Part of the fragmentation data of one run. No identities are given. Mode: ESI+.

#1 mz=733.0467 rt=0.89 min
622.0282 100
644.0120 67
377.0165 47
131.0003 46
149.0121 31
623.0225 14
602.0178 11

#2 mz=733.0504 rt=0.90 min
622.0282 100
644.0080 38
130.9991 36
377.0167 25
149.0125 19
167.0217 14
602.0200 12
623.0291 9
115.0358 8
621.9234 8

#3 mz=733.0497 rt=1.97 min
622.0298 100
644.0120 53
377.0172 34
131.0016 25
645.0164 14
149.0114 13

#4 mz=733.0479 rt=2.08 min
622.0284 100
644.0168 61
377.0174 53
149.0127 42
130.9987 24
645.0004 18
386.0263 16
167.0172 16

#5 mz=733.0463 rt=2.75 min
622.0295 100
644.0150 50
131.0004 49
377.0142 30
149.0116 28
623.0322 21
602.0273 17
386.0184 11

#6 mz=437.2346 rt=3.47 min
437.2341 100
161.0111 6

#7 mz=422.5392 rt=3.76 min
131.0005 100
149.0093 47
307.4940 31
167.0215 19
366.5195 19

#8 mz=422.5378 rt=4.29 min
131.0017 100
149.0105 81
98.9764 37
112.9920 36
167.0230 28

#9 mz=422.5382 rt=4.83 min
149.0114 100
130.9990 87
376.5136 69
167.0221 60
276.4814 47
306.4973 30

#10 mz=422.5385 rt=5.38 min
131.0011 100
149.0121 68
167.0228 57
376.5136 34
288.4800 22

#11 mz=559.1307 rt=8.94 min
559.1310 100
357.0656 14
225.0617 9
301.0609 9
355.0746 9
223.0614 8
358.0693 6
299.0624 6
224.0626 5
227.0383 5
287.0054 5
269.0001 5
283.0448 4
281.0538 4

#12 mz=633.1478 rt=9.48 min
633.1497 100
357.0677 14
223.0623 8
356.0649 7
355.0728 7
358.0760 6
300.0629 6
371.1016 6
301.0588 5
225.0539 5
282.0488 5
373.1058 4
361.0300 4

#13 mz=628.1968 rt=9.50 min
355.0693 100
223.0624 48
299.0599 45
356.0697 35
285.0083 34
225.0422 22
371.1002 20
359.0277 18
357.0685 17
300.0622 12
281.0491 12
429.0881 11
372.1018 10
286.0104 9

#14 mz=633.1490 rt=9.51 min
633.1513 100
357.0671 12
285.0086 7
355.0716 7
223.0636 6
225.0604 5
358.0714 5
356.0706 5
299.0630 5
301.0606 4
287.0125 4
224.0618 3
300.0619 3
373.0967 3

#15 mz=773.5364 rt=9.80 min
184.0725 100
195.0013 27
605.5508 15
771.6540 10
603.5310 9
185.0744 6
773.5328 3
579.5301 3
604.5463 3
606.5603 2
631.5685 2

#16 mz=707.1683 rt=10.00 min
707.1697 100
357.0672 14
355.0691 10
223.0612 7
356.0650 7
361.0282 6
606.5541 6
299.0595 6
605.5435 6
359.0299 5
358.0662 5
371.1021 5
300.0646 5
285.0056 4

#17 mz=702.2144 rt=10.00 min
355.0694 100
299.0603 47
223.0619 41
359.0277 33
356.0702 26
371.0989 22
429.0887 21
285.0092 20
605.5496 19
225.0436 18
603.5318 16
357.0686 15
300.0619 14
604.5385 12

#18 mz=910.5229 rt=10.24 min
305.9797 100
910.5265 37
306.9837 14
908.5043 9
745.6310 7
603.5322 5
771.6422 4
303.9838 4
307.9789 3
605.5545 3
746.6362 3

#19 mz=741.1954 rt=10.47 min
299.0606 100
359.0274 67
149.0433 37
239.0936 36
415.0354 32
167.0538 31
300.0611 28
281.0489 27
355.0701 24
225.0427 23
341.0186 23
429.0868 18
301.0604 15
360.0275 14

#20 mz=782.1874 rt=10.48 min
184.0723 100
782.1885 13
206.0156 2
357.0706 2
185.0732 2

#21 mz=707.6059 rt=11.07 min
707.6067 100
705.5889 13

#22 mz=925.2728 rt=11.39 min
355.0692 100
371.1012 45
356.0698 34
299.0618 33
429.0894 30
921.7529 28
922.7554 25
359.0288 24
223.0620 18
357.0706 18
285.0098 15
445.1187 14
372.1008 13
281.0516 11

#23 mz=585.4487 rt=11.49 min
585.4499 100
529.3852 9
530.4021 5

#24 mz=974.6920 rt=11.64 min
974.6905 100
283.2625 8
323.2898 8
311.2933 8

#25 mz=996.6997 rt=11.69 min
996.7056 100
311.2901 10
283.2534 5

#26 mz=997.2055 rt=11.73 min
997.2044 100
311.2909 13
995.6684 7

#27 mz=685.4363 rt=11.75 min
685.4360 100
685.6011 1

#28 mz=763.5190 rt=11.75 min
101.0705 100
760.5258 26
184.0748 22
760.1908 10
761.2064 9
760.2648 8
760.8757 7
761.8661 7
761.5494 6
761.1491 5

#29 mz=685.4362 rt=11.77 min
685.4363 100

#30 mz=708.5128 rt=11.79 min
607.3923 100
663.4518 76
551.3276 71
495.2662 66
664.4568 45
608.3914 36
552.3265 35
496.2716 23
609.4000 13
665.4606 12
439.2050 8
440.2051 6
497.2714 5

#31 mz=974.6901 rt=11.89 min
974.6899 100
311.2943 13
972.2122 4

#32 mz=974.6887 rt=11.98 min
974.6889 100
311.2950 13
283.2632 4

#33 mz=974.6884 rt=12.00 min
974.6845 100
311.2961 10
283.2664 6
810.5897 4

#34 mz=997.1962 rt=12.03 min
997.2010 100
311.2975 7
995.6759 7
994.2242 5

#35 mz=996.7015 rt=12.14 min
996.7018 100
311.2944 8
994.6736 4

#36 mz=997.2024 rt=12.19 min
997.2037 100
311.2938 7
995.6754 5

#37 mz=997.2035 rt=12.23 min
997.2026 100
311.2923 12
993.7112 4

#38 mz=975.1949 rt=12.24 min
975.1890 100
311.2917 5
283.2660 4
971.6549 3

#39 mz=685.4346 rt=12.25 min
685.4360 100
115.9633 8

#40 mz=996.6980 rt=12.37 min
996.7014 100
996.3528 8
995.6985 7
996.0195 6
997.0157 6

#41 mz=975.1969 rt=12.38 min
975.1914 100
311.2952 7

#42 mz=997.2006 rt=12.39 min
997.2059 100
995.6823 10
311.2948 7
994.6893 6
283.2651 5

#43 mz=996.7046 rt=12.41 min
996.6989 100
311.2932 6
993.2228 6
283.2622 5

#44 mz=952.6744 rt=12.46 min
952.6734 100
950.9905 17
950.6559 14
311.2931 7
323.2948 5
950.3070 5

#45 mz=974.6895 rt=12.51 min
974.6881 100
311.2947 8
283.2617 5
971.6658 5
972.6875 4

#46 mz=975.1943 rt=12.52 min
975.1911 100
311.2922 7
283.2596 4
972.1888 3

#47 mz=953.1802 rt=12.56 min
953.1807 100
951.3219 20
951.6434 13
950.9911 11
950.6549 9
951.1526 5
323.2984 4
950.3147 4

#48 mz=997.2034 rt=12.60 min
997.2040 100
995.6903 8
994.6759 6
993.2326 5
995.0081 4
283.2614 4

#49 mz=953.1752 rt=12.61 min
953.1797 100
951.6582 18
951.3117 10
950.9781 8
311.3007 7
950.6545 4

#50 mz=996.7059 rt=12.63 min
996.7000 100
995.0138 12
993.2318 11
994.6871 8
993.7313 6
311.2941 6

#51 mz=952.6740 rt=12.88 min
952.6779 100
311.2957 10
950.9938 7

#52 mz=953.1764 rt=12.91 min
953.1795 100
951.3325 6
311.2975 5
283.2610 4

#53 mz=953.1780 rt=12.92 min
953.1751 100
951.3244 6
951.6657 5
950.6711 4

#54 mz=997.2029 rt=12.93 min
997.2040 100
283.2662 8
995.6970 8
995.0146 7
995.3563 5
311.2914 5

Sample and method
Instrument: maXis
This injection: run type: blank; method: C18 UHPLC, positive mode, maXis Impact
Title: GFOP - Food - plate25 complex mixed
